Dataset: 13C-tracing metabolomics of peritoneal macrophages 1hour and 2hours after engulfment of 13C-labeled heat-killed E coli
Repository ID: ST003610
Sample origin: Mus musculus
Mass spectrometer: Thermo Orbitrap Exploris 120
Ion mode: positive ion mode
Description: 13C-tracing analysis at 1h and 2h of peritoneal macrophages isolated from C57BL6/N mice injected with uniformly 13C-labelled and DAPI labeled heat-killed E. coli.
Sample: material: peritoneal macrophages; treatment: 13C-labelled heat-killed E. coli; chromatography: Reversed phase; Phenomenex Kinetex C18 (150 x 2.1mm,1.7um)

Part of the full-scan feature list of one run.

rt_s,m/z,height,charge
159,125.071,1.2e5,-
159,200.093,7.8e4,-
159,100.063,7.3e4,-
159,176.106,6.0e4,-
159,792.552,5.8e4,-
159,171.160,5.3e4,-
160,114.103,1.8e5,-
160,138.066,1.5e5,-
160,84.064,7.5e4,-
160,518.322,9.6e5,-
160,300.290,4.6e5,1
160,297.240,2.8e5,-
160,112.520,1.4e5,-
160,755.541,8.6e4,-
160,586.309,6.8e4,-
160,89.395,5.4e4,-
160,361.167,6.1e4,-
161,163.098,5.2e5,-
161,208.156,1.3e5,-
161,166.134,1.0e5,-
161,872.539,8.3e4,-
161,218.140,6.2e4,-
161,781.054,5.7e4,-
161,762.505,2.0e5,1
161,754.537,1.9e5,-
161,166.098,9.3e4,-
161,189.113,7.1e4,-
161,219.135,5.8e4,-
161,249.182,5.8e4,-
161,216.125,5.3e4,-
161,614.484,7.4e4,-
161,87.064,6.7e4,-
161,121.064,6.2e4,-
161,128.118,8.6e5,-
161,740.523,7.5e5,1
161,110.071,7.5e5,1
161,97.076,6.7e5,-
161,101.071,6.1e5,-
161,640.536,4.0e5,1
161,165.113,3.4e5,-
161,86.953,1.7e5,-
161,115.050,1.4e5,-
161,645.492,9.1e4,1
161,789.547,5.5e4,-
162,132.035,9.3e4,-
162,570.458,8.3e4,-
162,798.625,1.0e5,1
162,705.590,9.7e4,-
162,140.082,4.0e5,-
162,429.261,6.3e4,-
162,142.991,5.8e4,-
163,112.520,1.7e5,-
163,526.432,1.1e5,-
163,523.359,1.6e5,-
164,112.520,1.9e5,-
164,601.465,9.4e4,1
164,188.979,9.2e4,-
164,133.530,5.6e4,-
164,596.510,2.8e5,1
164,545.341,5.6e4,-
164,522.356,5.6e5,-
164,482.405,1.4e5,-
164,165.991,9.0e4,-
165,482.324,9.9e5,1
165,99.512,6.0e5,-
165,504.306,2.0e5,1
165,110.522,1.3e5,-
165,813.621,1.1e5,-
165,353.299,8.3e4,-
165,521.385,5.7e4,-
165,143.959,9.0e4,-
165,425.287,8.5e4,-
165,706.595,7.4e4,-
165,121.064,5.9e4,-
165,100.059,5.5e4,-
165,101.035,4.2e5,-
165,207.018,2.7e5,-
165,544.338,1.8e5,-
165,96.068,8.7e4,-
165,120.026,6.1e4,-
165,130.134,5.7e4,-
166,515.413,9.3e5,1
166,553.369,3.3e5,1
166,570.458,1.1e5,-
166,185.989,8.7e4,-
166,552.484,2.5e5,1
166,540.393,1.2e5,-
166,109.023,1.2e5,-
166,560.471,2.6e5,-
166,557.439,1.3e5,-
166,554.176,3.8e5,1
166,371.101,1.2e5,-
167,703.476,1.4e5,-
167,559.132,1.3e5,1
167,131.534,8.3e5,-
167,90.507,4.4e5,-
167,123.079,3.2e5,-
167,534.447,8.4e4,-
167,698.521,6.9e4,-
167,184.002,6.1e4,-
167,487.361,6.1e4,-
167,96.056,5.3e4,-
167,361.234,1.1e5,-
167,383.216,8.6e4,-
167,438.379,1.4e5,-
167,357.300,6.2e4,-
167,327.196,5.8e4,-
167,311.126,5.6e4,-
167,89.008,5.4e4,-
168,111.522,4.4e5,-
168,110.522,1.7e5,-
168,770.511,1.6e5,-
168,443.334,1.2e5,-
168,114.017,7.9e4,-
168,704.480,6.3e4,-
168,399.308,1.1e5,-
168,394.353,1.0e5,-
168,508.457,1.5e5,1
168,561.474,1.0e5,-
168,771.514,8.9e4,-
169,186.981,5.3e5,-
169,138.103,3.3e5,-
169,539.391,3.1e5,-
169,297.290,2.9e5,1
169,113.017,2.8e5,-
169,125.090,1.8e5,-
169,91.505,1.5e5,-
169,513.413,1.4e5,1
169,350.327,1.1e5,-
169,111.519,1.0e5,-
169,812.518,8.9e4,-
169,119.082,7.3e4,-
169,333.300,6.4e4,-
169,129.122,6.4e4,-
169,181.988,5.5e4,-
169,748.528,7.9e5,1
169,139.988,5.1e5,-
169,766.539,3.7e5,-
169,790.537,3.5e5,-
169,812.617,2.2e5,-
169,355.282,1.6e5,1
169,112.520,1.4e5,-
169,705.590,1.1e5,-
169,788.521,9.4e4,-
169,85.395,8.6e4,-
169,534.435,5.7e4,-
169,330.246,4.0e5,1
169,209.013,1.2e5,-
169,115.964,5.5e4,-
170,74.060,1.8e5,-
170,464.431,1.3e5,1
170,105.043,5.5e4,-
170,469.386,1.1e5,1
170,796.077,6.4e4,-
170,112.520,1.6e5,-
171,767.542,2.0e5,-
171,383.367,9.1e4,-
171,126.103,1.1e6,1
171,128.118,1.1e6,-
171,87.092,1.0e6,-
171,112.087,8.2e5,1
171,111.092,7.7e5,-
171,101.071,6.9e5,-
171,140.118,2.4e5,-
171,791.540,1.9e5,-
171,101.108,1.3e5,-
171,70.065,1.0e5,-
171,72.081,1.0e5,-
171,116.107,5.7e4,-
171,130.098,5.6e4,-
171,283.278,5.5e4,-
171,132.531,3.5e5,-
171,100.510,2.3e5,-
171,265.253,1.3e5,-
171,480.345,6.9e4,-
171,70.570,5.6e4,-
172,171.160,6.7e4,-
172,209.103,5.8e4,-
172,177.077,5.4e4,-
172,112.520,1.2e5,-
173,141.983,1.9e5,-
173,420.405,8.6e4,-
173,425.361,8.0e4,-
173,119.528,5.6e4,-
173,343.131,1.8e5,1
173,232.182,6.6e4,-
174,771.568,5.4e4,-
174,466.329,4.5e5,1
174,112.520,1.4e5,-
174,226.012,1.2e5,-
174,282.269,9.8e4,-
174,356.262,9.3e4,-
174,488.311,9.6e4,1
174,283.278,5.4e4,-
174,282.271,7.9e4,-
174,397.383,5.6e4,-
175,128.118,8.4e5,-
175,97.076,8.1e5,-
175,110.071,7.9e5,-
175,87.092,7.3e5,-
